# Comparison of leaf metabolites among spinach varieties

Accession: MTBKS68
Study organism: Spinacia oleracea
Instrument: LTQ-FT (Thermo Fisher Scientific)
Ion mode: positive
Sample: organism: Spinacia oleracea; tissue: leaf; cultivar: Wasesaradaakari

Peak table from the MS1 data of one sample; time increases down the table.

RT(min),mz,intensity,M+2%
48.22,391.796,6.4e3,-
48.24,864.586,3.3e4,-
48.24,1095.862,2.9e4,-
48.24,834.575,1.2e4,-
48.24,373.747,7.3e3,-
48.24,748.450,5.7e3,-
48.24,781.524,5.4e3,-
48.27,667.609,1.9e4,-
48.27,747.535,1.9e4,-
48.30,307.227,1.5e4,-
48.33,766.480,2.1e4,-
48.33,786.494,1.2e4,-
48.33,764.564,1.1e4,-
48.33,391.283,1.0e4,-
48.33,260.861,7.5e3,-
48.36,1357.791,2.8e4,-
48.36,1123.543,1.4e4,-
48.36,1140.734,1.1e4,-
48.36,1125.539,9.5e3,-
48.38,769.488,3.0e4,-
48.38,699.597,2.2e4,-
48.38,1139.731,9.0e3,-
48.38,380.025,5.1e3,-
48.41,787.497,8.1e3,-
48.41,378.046,4.9e3,-
48.41,260.859,4.8e3,-
48.44,1102.702,3.7e4,-
48.44,1133.746,1.0e4,-
48.44,391.781,6.3e3,-
48.44,782.633,6.2e3,-
48.47,1084.691,1.5e4,-
48.47,888.575,1.5e4,-
48.47,391.262,6.9e3,-
48.47,765.473,5.2e3,-
48.50,189.018,9.8e3,-
48.50,811.406,6.0e3,-
48.53,742.540,4.1e4,-
48.53,382.029,1.5e4,-
48.53,1183.669,1.2e4,-
48.53,747.607,8.2e3,-
48.53,780.572,7.2e3,-
48.53,716.589,3.5e3,-
48.56,391.287,3.6e4,-
48.56,754.539,1.0e4,-
48.56,391.295,9.8e3,-
48.56,249.206,7.2e3,-
48.56,605.249,5.0e3,-
48.59,393.230,3.4e4,-
48.59,785.462,2.4e4,-
48.59,872.579,7.8e3,-
48.59,739.526,7.3e3,-
48.62,589.246,9.6e3,-
48.62,1485.009,5.9e3,-
48.65,266.233,1.3e4,-
48.73,376.042,1.9e4,-
48.73,1066.238,1.7e4,-
48.76,394.313,9.3e3,-
48.76,810.880,7.4e3,-
48.76,540.601,5.9e3,-
48.76,359.076,5.7e3,-
48.82,379.038,3.5e4,-
48.82,718.530,7.3e3,-
48.85,716.580,4.9e3,-
48.88,551.350,8.4e3,-
48.88,188.020,7.4e3,-
48.88,1123.616,6.2e3,-
48.91,266.232,1.3e4,-
48.91,235.165,1.2e4,-
48.94,1101.724,9.7e3,-
48.94,304.641,7.4e3,-
48.94,391.292,5.5e3,-
48.97,738.535,6.2e3,-
49.00,738.481,1.8e4,-
49.00,236.178,4.4e3,-
49.00,1124.620,3.1e3,-
49.03,1102.639,3.5e3,-
49.06,740.514,2.2e4,-
49.06,783.589,1.5e4,-
49.09,768.563,1.3e4,-
49.09,608.268,1.1e4,-
49.09,1140.588,4.5e3,-
49.12,796.522,6.2e3,-
49.14,810.400,1.4e4,-
49.14,394.323,9.0e3,-
49.17,811.920,1.2e4,-
49.17,551.351,7.8e3,-
49.17,784.591,7.3e3,-
49.20,236.184,3.5e4,-
49.20,810.378,7.9e3,-
49.20,280.248,6.1e3,-
49.27,605.248,7.7e3,-
49.30,1254.538,6.8e3,-
49.30,1065.638,5.8e3,-
49.30,379.032,3.9e3,-
49.33,693.448,6.7e3,-
49.33,470.357,5.5e3,-
49.36,1200.766,2.2e4,-
49.36,1218.775,1.7e4,-
49.36,352.244,8.6e3,-
49.39,726.360,3.4e4,-
49.39,1100.713,1.9e4,-
49.39,188.019,7.6e3,-
49.42,236.184,3.7e4,-
49.42,599.410,2.9e4,-
49.42,617.420,2.4e4,-
49.42,644.495,1.3e4,-
49.42,553.261,1.1e4,-
49.42,810.433,5.6e3,-
49.48,1120.730,1.6e4,-
49.48,872.578,5.7e3,-
49.51,188.019,7.8e3,-
49.51,728.521,6.6e3,-
49.54,117.590,3.0e3,-
49.57,1364.823,6.7e3,-
49.57,1118.655,5.0e3,-
49.57,540.937,4.6e3,-
49.57,780.520,4.0e3,-
49.57,610.305,3.0e3,-
49.63,633.415,1.4e4,-
49.63,800.508,5.8e3,-
49.63,189.017,5.3e3,-
49.63,779.542,5.3e3,-
49.63,783.607,4.2e3,-
49.66,615.404,4.4e4,-
49.66,540.964,2.5e3,-
49.69,864.584,6.6e3,-
49.69,716.499,3.9e3,-
49.73,188.020,8.0e3,-
49.76,1083.687,2.3e4,-
49.76,376.031,1.8e4,-
49.76,235.165,1.7e4,-
49.76,1121.642,1.3e4,-
49.76,570.325,9.1e3,-
49.79,785.460,5.5e3,-
49.79,888.574,5.1e3,-
49.82,583.415,1.9e4,-
49.82,757.573,4.7e3,-
49.85,541.282,1.4e4,-
49.85,336.326,6.5e3,-
49.88,1140.656,3.8e4,-
49.88,610.268,5.9e3,-
49.88,304.645,3.7e3,-
49.92,1126.687,4.9e3,-
49.95,490.425,2.6e4,-
49.95,1060.684,4.9e3,-
49.95,379.031,3.5e3,-
49.98,266.232,1.5e4,-
49.98,1122.645,1.1e4,-
49.98,1216.787,6.4e3,-
49.98,1365.835,5.1e3,-
50.01,758.577,2.8e3,-
50.04,1098.699,9.2e3,-
50.08,796.594,1.9e4,-
50.11,758.561,2.6e4,-
50.11,1105.668,1.4e4,-
50.11,188.019,9.8e3,-
50.11,394.309,8.2e3,-
50.11,377.046,4.0e3,-
50.14,732.562,2.7e4,-
50.14,617.513,1.3e4,-
50.14,1232.789,6.9e3,-
50.14,779.566,5.9e3,-
50.17,391.284,1.7e4,-
50.17,810.399,7.6e3,-
50.17,249.206,6.1e3,-
50.17,783.590,5.8e3,-
50.17,540.601,2.8e3,-
50.20,619.436,3.7e4,-
50.20,601.425,1.4e4,-
50.20,1139.589,4.2e3,-
50.23,609.264,1.9e4,-
50.23,617.420,1.5e4,-
50.23,756.570,1.4e4,-
50.23,618.429,1.4e4,-
50.23,970.611,1.3e4,-
50.23,235.165,1.2e4,-
50.23,688.491,7.8e3,-
50.27,1201.769,1.6e4,-
50.27,1215.784,1.3e4,-
50.27,784.589,7.9e3,-
50.27,470.357,6.6e3,-
50.27,780.518,4.1e3,-
50.30,1101.722,1.2e4,-
50.30,1253.532,8.3e3,-
50.30,189.018,6.0e3,-
50.30,380.023,5.0e3,-
50.30,1140.597,4.3e3,-
50.33,778.537,6.8e3,-
50.36,727.363,1.3e4,-
50.36,610.307,2.5e3,-
50.40,1365.833,4.6e3,-
50.43,809.598,5.2e3,-
50.46,583.415,9.6e3,-
50.46,888.572,7.1e3,-
50.46,378.278,5.5e3,-
50.49,612.289,5.0e3,-
50.53,379.038,4.5e4,-
50.53,815.508,2.3e4,-
50.53,1219.779,1.8e4,-
50.53,726.479,1.8e4,-
